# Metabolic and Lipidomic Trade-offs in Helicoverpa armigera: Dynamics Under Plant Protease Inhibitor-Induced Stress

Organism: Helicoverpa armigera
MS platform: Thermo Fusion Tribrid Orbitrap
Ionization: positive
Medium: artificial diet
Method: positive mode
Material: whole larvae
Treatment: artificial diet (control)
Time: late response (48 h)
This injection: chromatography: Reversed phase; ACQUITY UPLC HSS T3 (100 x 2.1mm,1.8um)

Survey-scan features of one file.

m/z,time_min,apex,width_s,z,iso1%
561.330,4.24,5.5e4,13,1,46
295.261,4.24,5.3e4,36,-,-
526.427,4.27,4.0e5,18,1,31
390.274,4.27,8.5e4,11,-,-
396.356,4.27,7.9e4,18,1,23
539.367,4.27,6.5e4,13,-,-
446.417,4.27,6.1e4,16,-,-
461.284,4.27,5.8e4,31,-,-
505.252,4.27,5.1e4,20,-,-
578.474,4.27,5.1e4,16,1,44
494.321,4.27,4.5e4,14,-,-
506.357,4.27,4.4e4,14,-,-
489.812,4.27,4.2e4,118,-,-
374.300,4.30,6.6e5,16,1,27
532.351,4.30,2.1e5,68,1,31
263.235,4.33,1.4e5,31,1,30
507.221,4.33,9.9e4,16,1,26
424.373,4.33,8.3e4,13,-,-
510.279,4.33,6.8e4,18,-,-
335.292,4.33,5.6e4,13,-,-
647.445,4.33,5.4e4,16,-,-
482.402,4.36,3.9e5,18,1,28
464.310,4.36,2.9e5,16,1,29
355.282,4.36,1.7e5,31,1,25
439.233,4.36,1.3e5,13,1,17
605.437,4.36,6.4e4,23,-,-
367.366,4.36,4.4e4,20,-,-
643.414,4.36,4.3e4,11,-,-
337.271,4.39,1.0e5,29,1,27
303.266,4.39,6.5e4,14,-,-
731.538,4.39,5.3e4,16,-,-
466.370,4.39,4.8e4,14,-,-
381.295,4.39,4.7e4,13,-,-
380.347,4.42,3.2e5,13,1,20
321.276,4.42,6.7e4,14,-,-
359.354,4.42,6.1e4,7,-,-
356.362,4.42,4.2e4,14,-,-
438.376,4.45,3.2e5,18,1,27
358.353,4.45,3.1e5,14,1,25
408.290,4.45,1.6e5,18,1,23
